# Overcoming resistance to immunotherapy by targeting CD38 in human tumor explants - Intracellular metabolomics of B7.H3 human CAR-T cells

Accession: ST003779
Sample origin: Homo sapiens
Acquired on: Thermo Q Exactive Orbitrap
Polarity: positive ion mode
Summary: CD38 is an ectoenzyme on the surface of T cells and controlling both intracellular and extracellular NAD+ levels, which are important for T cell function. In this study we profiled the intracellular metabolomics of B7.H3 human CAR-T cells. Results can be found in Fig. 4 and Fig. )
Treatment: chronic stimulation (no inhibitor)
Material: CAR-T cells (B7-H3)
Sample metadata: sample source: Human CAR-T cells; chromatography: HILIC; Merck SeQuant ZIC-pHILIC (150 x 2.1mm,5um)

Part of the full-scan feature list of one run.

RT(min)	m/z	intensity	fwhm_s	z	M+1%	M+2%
11.18	584.090	7.4e5	13	1	20	-
11.18	589.046	3.8e5	12	-	-	-
11.18	322.077	3.1e5	20	-	-	-
11.18	618.451	3.0e5	8	-	-	-
11.18	226.180	2.8e5	412	-	-	-
11.20	365.083	1.7e6	15	1	14	-
11.20	481.125	1.4e6	15	1	18	-
11.20	181.009	1.3e6	39	-	-	-
11.22	268.967	3.3e5	21	-	-	-
11.24	252.993	2.0e6	22	1	7	-
11.24	206.114	1.5e6	33	-	-	-
11.24	291.083	8.8e5	10	-	-	-
11.24	231.011	8.1e5	17	-	-	-
11.24	766.778	4.3e5	26	-	-	-
11.24	484.129	3.7e5	13	-	-	-
11.24	482.109	3.6e5	12	-	-	-
11.26	366.097	7.9e5	9	1	20	-
11.26	369.101	7.2e5	9	-	-	-
11.26	482.998	6.2e5	17	1	16	-
11.26	112.087	5.9e5	31	-	-	-
11.26	175.144	3.4e5	15	-	-	-
11.28	362.070	7.6e5	14	-	-	-
11.28	291.130	6.4e5	12	-	-	-
11.28	292.114	5.4e5	23	-	-	-
11.28	321.093	5.3e5	19	-	-	-
11.29	317.062	7.4e5	10	1	14	-
11.29	335.072	7.4e5	12	1	11	-
11.29	387.065	4.9e5	14	-	-	-
11.35	233.125	2.9e5	14	-	-	-
11.39	203.151	2.3e6	18	1	9	-
11.39	258.061	1.3e6	11	1	11	-
11.41	438.118	4.2e5	14	-	-	-
11.41	280.043	2.6e5	11	-	-	-
11.43	427.096	4.4e5	11	-	-	-
11.47	431.103	1.0e6	13	1	11	11
11.49	247.056	1.2e6	11	-	-	-
11.49	434.107	8.9e5	13	1	9	-
11.49	276.119	5.6e5	18	-	-	-
11.49	269.038	3.5e5	11	-	-	-
11.51	277.103	7.5e5	9	1	15	-
11.51	828.759	4.1e5	42	-	-	-
11.53	621.570	1.5e6	41	-	-	-
11.53	242.642	1.3e6	15	2	28	-
11.53	621.696	9.1e5	33	-	-	-
11.55	621.320	1.8e6	40	-	-	-
11.55	827.924	1.1e6	41	1	18	-
11.55	212.104	3.3e5	62	-	-	-
11.55	274.975	3.1e5	36	-	-	-
11.57	408.108	6.3e5	13	1	15	-
11.57	827.757	5.0e5	37	-	-	-
11.57	273.072	4.3e5	12	-	-	-
11.57	356.967	2.9e5	43	-	-	-
11.59	411.112	5.1e5	13	-	-	-
11.59	313.065	4.7e5	11	-	-	-
11.59	290.146	4.0e5	11	-	-	-
11.59	291.082	3.1e5	11	-	-	-
11.61	828.091	1.7e6	41	-	-	-
11.61	709.649	1.2e6	34	-	-	-
11.63	145.061	2.2e6	21	1	6	-
11.63	828.258	1.6e6	35	-	-	-
11.63	394.092	2.7e5	13	-	-	-
11.65	621.445	1.8e6	40	-	-	-
11.65	346.088	1.0e6	13	1	15	-
11.65	337.136	5.7e5	13	-	-	-
11.65	621.821	4.7e5	20	-	-	-
11.67	621.194	1.4e6	40	1	4	-
11.67	828.592	9.3e5	28	-	-	-
11.67	710.652	4.6e5	28	-	-	-
11.68	710.365	1.7e6	39	-	-	-
11.68	828.425	1.2e6	42	-	-	-
11.68	710.509	8.6e5	40	-	-	-
11.68	621.069	4.9e5	40	1	48	-
11.70	621.946	2.8e5	20	-	-	-
11.72	293.102	1.6e6	18	1	9	-
11.74	229.046	7.5e5	22	1	10	-
11.74	251.028	4.6e5	18	-	-	-
11.74	712.507	3.4e5	26	-	-	-
11.74	311.113	3.3e5	18	-	-	-
11.78	128.954	4.6e5	29	-	-	-
11.84	386.081	9.3e5	11	1	14	-
11.84	309.166	4.8e5	18	1	12	-
11.86	369.055	1.3e6	12	1	13	-
11.86	218.114	2.7e5	29	-	-	-
11.88	712.221	4.6e5	21	-	-	-
11.88	186.040	2.8e5	13	-	-	-
11.88	830.757	2.7e5	20	-	-	-
11.92	195.077	4.8e5	13	-	-	-
11.92	267.119	3.3e5	19	-	-	-
11.92	216.051	2.7e5	12	-	-	-
11.94	613.160	1.2e6	12	1	23	11
11.94	616.164	6.6e5	12	1	22	27
11.94	329.060	4.2e5	12	-	-	-
11.94	265.103	4.2e5	86	-	-	-
11.94	257.077	4.1e5	12	-	-	-
11.94	712.078	3.9e5	43	-	-	-
11.96	172.024	4.9e5	13	-	-	-
11.96	289.067	4.0e5	9	-	-	-
11.96	308.585	3.3e5	11	-	-	-
11.98	123.041	1.3e6	14	1	11	15
11.98	310.087	1.3e6	11	2	22	-
11.98	265.067	7.0e5	8	-	-	-
12.00	484.977	9.5e5	13	1	13	-
12.00	502.004	7.8e5	12	1	12	-
12.00	164.067	6.3e5	23	-	-	-
12.00	195.025	6.3e5	11	-	-	-
12.00	247.056	4.4e5	11	-	-	-
12.00	641.150	3.4e5	12	-	-	-
12.00	153.994	3.2e5	13	-	-	-
12.00	217.046	3.1e5	9	-	-	-
12.02	319.078	4.9e5	9	-	-	-
12.02	712.364	3.8e5	27	-	-	-
12.02	207.098	3.0e5	19	-	-	-
12.04	164.103	1.3e6	24	1	7	-
12.04	375.224	2.8e5	13	-	-	-
12.06	188.116	4.4e5	11	-	-	-
12.06	263.088	3.8e5	15	-	-	-
12.06	276.196	2.6e5	397	-	-	-
12.08	134.967	3.7e5	18	-	-	-
12.08	249.072	2.6e5	12	-	-	-
12.11	156.949	4.1e5	21	-	-	-
12.13	444.033	3.3e5	20	-	-	-
12.15	340.124	2.7e5	15	-	-	-
12.17	317.048	5.3e5	12	1	10	-
12.17	201.040	5.2e5	16	-	-	-
12.19	189.160	1.7e6	14	1	10	-
12.21	142.939	4.3e5	9	-	-	-
12.23	164.921	3.9e5	9	-	-	-
12.29	235.093	2.1e6	19	1	9	-
12.29	215.017	6.4e5	12	-	-	-
12.29	483.993	6.0e5	15	1	10	-
12.51	389.033	5.3e5	12	1	14	-
12.51	357.250	2.8e5	21	1	19	-
12.55	230.114	2.5e6	27	1	10	-
12.57	115.087	1.4e6	15	1	7	-
12.59	319.077	5.7e5	13	1	11	-
12.75	144.102	1.7e6	18	1	8	-
12.77	261.121	3.8e5	110	-	-	-
12.77	744.773	3.3e5	31	-	-	-
12.80	744.863	3.1e5	8	-	-	-
12.82	255.098	3.4e5	37	-	-	-
12.96	309.079	1.3e6	15	1	9	-
13.00	523.999	6.3e5	17	1	13	-
13.12	284.197	5.0e5	227	-	-	-
13.12	744.682	3.4e5	6	-	-	-
13.14	203.103	1.4e6	33	-	-	-
13.30	101.067	3.4e5	9	-	-	-
13.30	235.129	3.1e5	26	-	-	-
13.30	127.050	2.7e5	30	-	-	-
13.30	177.079	2.6e5	11	-	-	-
13.38	84.045	6.8e5	35	-	-	-
13.38	388.175	3.1e5	24	-	-	-
13.38	118.050	2.6e5	33	-	-	-
13.40	147.077	1.4e6	22	1	6	-
13.40	714.727	8.8e5	39	-	-	-
13.40	90.055	6.7e5	34	-	-	-
13.40	102.068	4.2e5	32	-	-	-
13.40	101.068	3.8e5	22	-	-	-
13.42	102.074	2.4e6	32	-	-	-
13.42	714.979	4.7e5	30	-	-	-
13.42	715.062	3.6e5	20	-	-	-
13.44	101.068	4.1e5	22	-	-	-
13.44	88.087	4.1e5	73	-	-	-
13.44	715.145	3.6e5	7	-	-	-
13.44	322.910	3.5e5	199	-	-	-
13.44	187.144	3.2e5	447	-	-	-
13.46	714.811	1.1e6	37	-	-	-
13.46	779.338	3.1e5	17	-	-	-
13.48	179.049	3.5e5	30	-	-	-
13.50	779.702	4.8e5	38	-	-	-
13.50	128.107	4.3e5	465	-	-	-
13.50	262.139	3.3e5	20	-	-	-
13.54	714.561	9.9e5	30	3	93	-
13.54	779.429	4.4e5	41	-	-	-
13.56	714.644	1.2e6	15	-	-	-
13.56	714.477	6.0e5	33	-	-	-
13.58	90.095	6.3e5	20	-	-	-
13.58	199.091	4.2e5	17	-	-	-
13.59	779.520	5.8e5	32	-	-	-
13.59	779.793	3.7e5	30	-	-	-
13.59	234.918	2.7e5	9	-	-	-
13.59	659.826	2.6e5	7	-	-	-
13.63	154.124	1.1e6	19	-	-	-
13.63	154.130	3.0e5	19	-	-	-
13.63	714.393	2.8e5	28	-	-	-
13.65	136.100	6.4e5	18	-	-	-
13.65	779.611	6.1e5	28	-	-	-
13.71	248.124	1.1e6	40	-	-	-
13.71	322.077	8.0e5	11	-	-	-
13.71	135.088	5.5e5	24	-	-	-
13.71	710.222	3.1e5	7	-	-	-
13.73	104.071	2.5e6	17	-	-	-
13.75	344.059	7.7e5	12	1	13	-
13.81	235.093	6.1e5	22	-	-	-
13.81	101.090	3.6e5	41	-	-	-
13.93	304.900	2.8e5	200	-	-	-
13.99	175.110	7.0e5	15	-	-	-
13.99	185.118	5.7e5	21	-	-	-
14.01	172.108	2.8e5	35	-	-	-
14.07	138.106	1.0e6	8	-	-	-
14.07	197.101	5.0e5	16	-	-	-
14.07	155.107	4.1e5	398	-	-	-
14.09	130.098	1.4e6	22	1	9	-
14.09	158.093	1.4e6	22	-	-	-
14.09	185.135	5.9e5	15	-	-	-
14.11	176.117	2.0e6	21	-	-	-
14.11	116.071	8.8e5	20	-	-	-
14.11	185.136	8.2e5	16	-	-	-
14.11	120.095	3.7e5	7	-	-	-
14.11	659.749	3.2e5	7	-	-	-
14.11	75.076	2.8e5	8	-	-	-
14.13	167.104	1.1e6	21	-	-	-
14.13	659.903	3.3e5	6	-	-	-
14.13	709.935	3.3e5	14	-	-	-
14.13	175.058	2.7e5	13	-	-	-
14.15	184.130	1.8e6	22	-	-	-
14.15	175.112	8.6e5	21	-	-	-
14.15	122.085	7.5e5	22	-	-	-
14.15	207.110	5.2e5	16	-	-	-
14.15	70.065	3.0e5	14	-	-	-
14.17	187.132	5.5e5	20	-	-	-
14.17	175.129	3.6e5	19	-	-	-
14.17	779.611	3.4e5	6	-	-	-
14.18	152.048	7.1e5	469	-	-	-
14.18	136.062	4.8e5	205	-	-	-
14.18	116.082	4.2e5	35	-	-	-
14.18	173.137	3.0e5	428	-	-	-
14.20	185.121	8.0e5	18	-	-	-
14.30	185.137	4.8e5	20	-	-	-
14.32	112.087	6.6e5	47	-	-	-
14.40	120.095	6.6e5	36	-	-	-
14.42	229.130	4.3e5	37	-	-	-
14.54	202.119	1.9e6	32	1	9	-
14.54	189.135	6.4e5	18	1	9	-
14.64	156.077	4.8e5	80	-	-	-
14.72	235.093	1.4e6	26	1	9	-
14.78	236.124	3.1e5	26	-	-	-
14.82	104.071	2.3e6	147	-	-	-
14.86	166.071	5.6e5	122	-	-	-
14.92	147.077	1.3e6	35	1	6	-
14.94	129.066	6.3e5	36	1	7	-
14.96	176.103	3.0e5	32	-	-	-
15.04	221.113	6.5e5	33	1	8	-
15.04	203.103	5.7e5	41	1	10	-
15.24	168.139	6.0e5	485	-	-	-
15.26	89.071	2.0e6	45	1	4	-
15.42	257.933	9.9e5	19	-	-	-
15.44	262.888	4.8e5	20	-	-	-
15.44	284.870	3.2e5	20	-	-	-
16.17	236.124	3.4e5	28	-	-	-
16.41	170.118	3.0e5	445	-	-	-
16.45	261.121	4.4e5	144	-	-	-
16.71	128.954	2.2e6	16	-	-	-
16.73	351.938	2.9e5	146	-	-	-
16.79	125.082	3.1e5	5	-	-	-
16.81	88.076	1.9e6	425	1	5	-
16.81	74.097	1.3e6	231	1	5	-
16.81	95.061	3.5e5	7	-	-	-
16.99	163.072	2.1e6	14	1	6	-
17.01	164.103	9.8e5	17	-	-	-
17.01	75.055	3.4e5	30	-	-	-
17.03	230.212	2.8e5	17	-	-	-
17.05	98.071	9.9e5	7	-	-	-
17.16	244.933	2.8e5	18	-	-	-
17.24	143.040	8.3e5	18	-	-	-
17.29	374.904	4.1e5	18	-	-	-
17.31	105.066	5.7e5	14	-	-	-
17.37	83.061	1.5e6	23	-	-	-
17.43	172.133	2.3e6	18	-	-	-
17.43	148.061	1.2e6	18	1	6	-
17.43	243.064	2.9e5	20	-	-	-
17.45	165.080	7.2e5	8	-	-	-
17.45	165.093	5.7e5	15	-	-	-
17.45	147.077	4.0e5	23	-	-	-
17.45	165.097	3.1e5	20	-	-	-
17.47	135.077	9.6e5	18	-	-	-
17.47	165.095	8.1e5	19	-	-	-
17.47	296.926	2.7e5	11	-	-	-
17.49	269.061	8.0e5	19	-	-	-
17.49	165.081	7.5e5	20	-	-	-
17.49	266.915	2.8e5	26	-	-	-
17.53	166.085	8.5e5	19	-	-	-
17.59	191.084	4.9e5	21	-	-	-
17.61	194.115	1.1e6	14	-	-	-
17.61	83.060	1.0e6	12	-	-	-
17.61	74.097	6.6e5	21	-	-	-
17.63	250.178	3.1e5	22	-	-	-
17.65	130.958	1.2e6	5	-	-	-
17.75	128.994	7.6e5	8	-	-	-
17.75	166.975	2.8e5	28	-	-	-
17.77	848.719	2.7e5	24	-	-	-
17.78	169.980	2.2e6	6	-	-	-
17.78	144.138	6.9e5	11	-	-	-
17.78	209.973	6.6e5	7	-	-	-
17.78	184.206	6.2e5	3	-	-	-
17.78	131.162	6.1e5	8	-	-	-
17.78	426.869	5.0e5	20	-	-	-
17.78	230.212	4.9e5	8	-	-	-
17.78	302.905	4.4e5	16	-	-	-
17.78	220.183	4.4e5	9	-	-	-
17.78	128.144	4.1e5	14	-	-	-
17.78	297.922	4.0e5	23	-	-	-
17.78	292.877	3.9e5	7	-	-	-
17.78	381.904	3.8e5	13	-	-	-
17.78	594.834	3.6e5	14	-	-	-
17.78	168.954	3.5e5	10	-	-	-
17.78	247.202	3.0e5	9	-	-	-
17.78	316.907	2.6e5	24	-	-	-
17.80	83.060	2.2e6	10	-	-	-
17.80	106.972	6.6e5	10	-	-	-
17.80	104.008	6.4e5	9	-	-	-
17.82	833.786	8.4e5	17	-	-	-
17.82	685.829	8.0e5	13	-	-	-
17.82	572.806	6.0e5	17	-	-	-
17.82	802.784	5.8e5	17	-	-	-
17.82	950.739	5.1e5	17	-	-	-
17.82	593.807	4.3e5	17	-	-	-
17.82	442.901	4.2e5	14	-	-	-
17.82	711.757	4.0e5	17	-	-	-
17.82	603.821	4.0e5	18	-	-	-
17.82	793.767	2.7e5	15	-	-	-
17.84	764.739	1.8e6	18	-	-	-
17.84	968.777	9.8e5	21	-	-	-
17.84	780.803	8.8e5	9	-	-	-
17.84	727.821	8.2e5	8	-	-	-
17.84	853.794	7.7e5	10	-	-	-
17.84	811.803	6.8e5	11	-	-	-
17.84	864.785	6.6e5	15	-	-	-
17.84	749.802	6.3e5	13	-	-	-
17.84	581.839	6.1e5	10	-	-	-
17.84	895.785	5.3e5	8	-	-	-
17.84	625.789	5.3e5	10	-	-	-
17.84	623.829	5.1e5	21	-	-	-
17.84	550.839	4.9e5	16	-	-	-
17.84	659.778	3.9e5	20	-	-	-
17.84	751.774	3.3e5	17	-	-	-
17.84	583.811	3.0e5	11	-	-	-
17.84	594.806	2.9e5	18	-	-	-
17.86	782.776	2.4e6	14	1	13	-
17.86	398.885	2.1e6	15	-	-	-
17.86	694.848	1.7e6	17	1	11	-
17.86	826.740	1.3e6	18	-	-	-
17.86	844.776	1.1e6	18	-	-	-
17.86	778.830	1.0e6	15	-	-	-
17.86	791.794	8.1e5	13	-	-	-
17.86	696.821	7.2e5	14	-	-	-
17.86	605.793	6.1e5	13	-	-	-
17.86	866.759	6.0e5	17	-	-	-
17.86	656.803	5.5e5	15	-	-	-
17.86	932.703	5.0e5	14	-	-	-
17.86	643.839	5.0e5	20	-	-	-
17.86	910.722	4.6e5	16	-	-	-
17.86	729.793	4.6e5	10	-	-	-
17.86	674.838	4.2e5	15	-	-	-
17.86	539.847	4.0e5	20	-	-	-
17.86	601.848	3.6e5	15	-	-	-
17.86	937.777	3.6e5	16	-	-	-
17.86	862.811	3.4e5	11	-	-	-
17.86	817.720	3.1e5	8	-	-	-
17.86	186.957	2.9e5	23	-	-	-
17.88	906.777	2.5e6	16	1	21	-
17.88	276.914	2.3e6	21	-	-	-
17.88	804.759	2.1e6	11	1	13	-
17.88	610.866	1.8e6	13	-	-	-
17.88	128.947	1.6e6	22	-	-	-
17.88	928.760	1.3e6	10	-	-	-
17.88	128.914	1.2e6	20	-	-	-
17.88	234.930	1.1e6	22	-	-	-
17.88	274.926	9.9e5	20	-	-	-
17.88	234.928	7.8e5	13	-	-	-
17.88	769.812	6.8e5	17	-	-	-
17.88	718.803	6.6e5	11	-	-	-
17.88	990.758	6.1e5	14	-	-	-
17.88	128.938	6.1e5	8	-	-	-
17.88	866.725	5.7e5	10	-	-	-
17.88	128.964	5.5e5	20	-	-	-
17.88	102.974	5.4e5	20	-	-	-
17.88	842.802	4.9e5	13	-	-	-
17.88	784.736	4.7e5	16	-	-	-
17.88	234.902	4.6e5	15	-	-	-
17.88	317.916	3.7e5	11	-	-	-
17.88	834.287	3.6e5	7	-	-	-
17.88	946.793	3.4e5	11	-	-	-
17.88	667.793	3.2e5	17	-	-	-
17.90	760.794	1.8e6	18	-	-	-
17.90	342.886	1.7e6	17	-	-	-
17.90	698.766	1.5e6	14	-	-	-
17.90	128.945	8.5e5	16	-	-	-
17.90	707.812	7.6e5	10	-	-	-
17.90	128.963	6.9e5	21	-	-	-
17.90	678.771	5.9e5	13	-	-	-
17.90	340.861	5.3e5	22	-	-	-
17.90	466.842	4.9e5	14	-	-	-
17.90	917.766	4.8e5	17	-	-	-
17.90	168.938	4.3e5	20	-	-	-
17.90	612.838	4.3e5	14	-	-	-
17.90	870.702	3.7e5	18	-	-	-
17.90	721.778	2.8e5	11	-	-	-
17.90	510.852	2.6e5	21	-	-	-
17.92	242.284	1.8e6	22	1	22	-
17.92	447.850	1.6e6	21	-	-	-
